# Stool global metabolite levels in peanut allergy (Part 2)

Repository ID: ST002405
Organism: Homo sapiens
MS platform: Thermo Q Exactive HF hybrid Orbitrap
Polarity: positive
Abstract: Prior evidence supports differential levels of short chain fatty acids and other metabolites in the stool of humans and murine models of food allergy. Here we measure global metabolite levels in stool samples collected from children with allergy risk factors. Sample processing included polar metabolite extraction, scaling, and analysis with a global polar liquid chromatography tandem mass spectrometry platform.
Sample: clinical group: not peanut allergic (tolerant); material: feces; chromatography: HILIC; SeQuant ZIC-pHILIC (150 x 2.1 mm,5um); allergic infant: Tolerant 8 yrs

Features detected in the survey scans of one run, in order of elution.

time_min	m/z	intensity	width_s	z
5.80	331.199	1.4e5	26	-
5.80	224.128	1.3e5	41	-
5.82	244.119	6.9e5	29	-
5.82	218.139	3.1e5	15	-
5.82	290.172	2.6e5	26	-
5.82	251.105	2.2e5	32	-
5.82	313.141	1.9e5	28	-
5.82	177.124	1.8e5	20	-
5.82	182.118	1.8e5	23	-
5.82	124.076	1.8e5	45	-
5.82	300.145	1.7e5	14	-
5.82	234.077	1.7e5	23	-
5.82	286.177	1.7e5	51	-
5.82	72.082	1.5e5	85	-
5.82	141.066	1.4e5	30	-
5.82	230.139	1.3e5	42	-
5.84	143.082	8.5e5	19	-
5.84	235.181	7.2e5	20	-
5.84	86.097	5.0e5	34	-
5.84	238.072	3.9e5	20	1
5.84	243.135	3.0e5	53	-
5.84	181.107	3.0e5	20	-
5.84	239.115	3.0e5	20	-
5.84	198.134	1.9e5	17	-
5.84	70.066	1.9e5	43	-
5.84	252.085	1.5e5	52	-
5.84	201.088	1.4e5	10	-
5.84	335.173	1.4e5	22	-
5.84	247.145	1.3e5	42	-
5.87	211.108	5.3e5	23	-
5.87	226.108	3.6e5	21	-
5.87	137.071	3.5e5	15	-
5.87	132.102	2.3e5	40	-
5.87	271.082	2.0e5	32	-
5.87	305.184	1.7e5	40	-
5.87	201.147	1.6e5	47	-
5.87	255.110	1.4e5	11	-
5.87	214.091	1.4e5	24	-
5.90	152.071	5.3e5	21	-
5.90	244.117	4.7e5	38	-
5.90	187.061	3.9e5	28	-
5.90	296.168	2.2e5	83	-
5.90	210.077	1.6e5	15	-
5.90	95.061	1.5e5	20	-
5.90	201.087	1.4e5	31	-
5.90	198.133	1.4e5	16	-
5.90	237.124	1.3e5	25	-
5.90	213.099	1.3e5	27	-
5.92	230.121	3.2e5	21	-
5.94	178.090	4.7e5	23	-
5.94	204.087	3.6e5	37	-
5.94	236.112	2.7e5	17	-
5.94	174.149	2.7e5	20	-
5.94	314.206	1.4e5	35	-
5.96	114.055	6.7e5	24	-
5.96	209.129	4.5e5	22	-
5.96	308.136	3.2e5	29	-
5.96	150.078	2.8e5	18	-
5.96	146.061	2.4e5	4	-
5.96	375.194	1.6e5	39	-
5.96	148.043	1.6e5	7	-
5.96	322.175	1.5e5	26	-
5.98	201.124	3.5e5	27	-
5.98	164.092	3.0e5	16	-
5.98	126.055	3.0e5	22	-
5.98	170.093	2.5e5	24	-
5.98	123.057	2.1e5	13	-
5.98	191.111	1.7e5	14	-
5.98	214.119	1.5e5	15	-
6.01	260.160	8.9e5	17	-
6.01	289.120	3.2e5	28	-
6.01	273.107	1.4e5	35	-
6.04	308.133	2.5e5	35	-
6.06	162.076	4.3e5	26	-
6.06	153.041	4.3e5	21	-
6.06	224.092	4.0e5	18	-
6.06	265.146	3.7e5	34	-
6.06	236.113	3.1e5	23	-
6.06	319.130	2.8e5	32	1
6.06	319.127	2.7e5	35	1
6.06	183.034	2.4e5	16	-
6.06	248.114	2.4e5	60	-
6.06	185.081	2.1e5	54	-
6.06	256.138	1.6e5	28	-
6.08	172.108	7.0e5	20	-
6.08	222.087	4.7e5	16	-
6.08	289.117	3.4e5	28	-
6.08	265.149	3.0e5	29	-
6.08	290.170	2.9e5	54	-
6.08	251.107	2.6e5	30	-
6.08	375.190	2.6e5	33	-
6.08	239.140	1.9e5	24	-
6.08	195.077	1.9e5	37	-
6.08	282.144	1.9e5	24	-
6.08	224.139	1.8e5	58	-
6.08	148.043	1.7e5	12	-
6.08	88.022	1.6e5	13	-
6.08	157.086	1.5e5	59	-
6.08	320.180	1.5e5	40	-
6.08	294.144	1.4e5	27	-
6.10	280.128	2.5e5	30	-
6.10	248.112	2.0e5	59	-
6.10	224.140	1.8e5	37	-
6.10	163.133	1.7e5	62	-
6.10	268.105	1.7e5	16	-
6.10	273.109	1.6e5	24	-
6.13	228.124	4.6e5	9	-
6.13	300.157	2.7e5	31	-
6.13	187.036	2.4e5	17	-
6.13	276.143	2.3e5	41	-
6.13	272.112	2.2e5	35	-
6.13	134.027	2.0e5	17	-
6.13	268.103	2.0e5	23	-
6.13	229.065	1.9e5	13	-
6.13	373.283	1.9e5	46	-
6.13	290.122	1.8e5	39	-
6.13	287.162	1.7e5	27	-
6.13	203.092	1.7e5	23	-
6.13	373.160	1.6e5	14	-
6.13	314.209	1.5e5	31	-
6.15	280.130	3.1e5	26	-
6.15	236.114	2.9e5	13	-
6.15	306.120	2.5e5	31	-
6.15	306.117	2.2e5	31	-
6.15	134.028	2.0e5	13	-
6.15	276.145	2.0e5	36	-
6.15	210.076	2.0e5	18	-
6.15	179.082	1.9e5	13	-
6.15	191.103	1.9e5	14	-
6.15	243.098	1.7e5	44	-
6.15	81.045	1.3e5	17	-
6.15	322.177	1.3e5	35	-
6.19	257.112	6.6e5	13	-
6.19	374.227	1.6e5	34	-
6.19	373.156	1.6e5	15	-
6.21	128.071	8.5e5	44	-
6.21	180.066	8.0e5	24	-
6.21	222.088	4.3e5	14	-
6.21	188.080	4.2e5	17	-
6.21	246.134	3.7e5	52	-
6.21	256.119	3.5e5	54	-
6.21	220.178	3.4e5	17	-
6.21	255.135	2.8e5	34	-
6.21	305.123	2.6e5	30	-
6.21	232.119	2.6e5	21	-
6.21	374.231	1.9e5	24	-
6.21	166.108	1.8e5	17	-
6.21	251.101	1.6e5	11	-
6.21	246.169	1.6e5	34	-
6.21	209.093	1.5e5	32	-
6.21	262.120	1.3e5	23	-
6.21	270.096	1.3e5	41	-
6.23	198.076	5.9e5	46	-
6.23	204.110	4.0e5	14	-
6.23	167.046	1.9e5	23	-
6.23	268.093	1.7e5	27	-
6.23	209.103	1.7e5	22	-
6.23	98.061	1.6e5	13	-
6.23	246.171	1.4e5	21	-
6.23	253.129	1.4e5	20	-
6.23	103.124	1.3e5	45	-
6.23	126.092	1.3e5	26	-
6.25	298.175	4.0e5	20	-
6.25	245.095	3.4e5	9	-
6.25	274.130	3.0e5	34	-
6.25	305.126	2.7e5	28	-
6.25	236.093	2.5e5	34	-
6.25	195.113	2.4e5	29	-
6.25	211.083	2.0e5	18	-
6.25	187.128	1.6e5	8	-
6.25	216.143	1.5e5	47	-
6.25	211.134	1.5e5	18	-
6.25	238.128	1.4e5	63	-
6.25	295.127	1.4e5	28	-
6.25	373.279	1.4e5	65	-
6.25	289.139	1.4e5	39	-
6.27	228.123	5.6e5	18	-
6.27	325.083	3.0e5	15	-
6.27	210.113	3.0e5	18	-
6.27	169.098	3.0e5	23	-
6.27	126.056	2.9e5	21	-
6.27	178.087	2.9e5	31	-
6.27	173.101	2.8e5	31	-
6.27	118.087	2.6e5	34	-
6.27	192.087	2.6e5	19	-
6.27	201.096	2.2e5	17	-
6.27	167.092	2.2e5	17	-
6.27	208.097	2.1e5	24	-
6.27	213.099	2.1e5	18	-
6.27	218.140	2.0e5	13	-
6.27	295.130	1.9e5	21	-
6.27	305.148	1.8e5	34	-
6.27	268.092	1.8e5	14	-
6.27	136.076	1.7e5	14	-
6.27	187.145	1.5e5	37	-
6.27	287.159	1.5e5	24	-
6.29	226.108	8.9e5	30	-
6.29	223.108	8.3e5	18	-
6.29	227.139	6.5e5	18	-
6.29	187.108	3.8e5	9	-
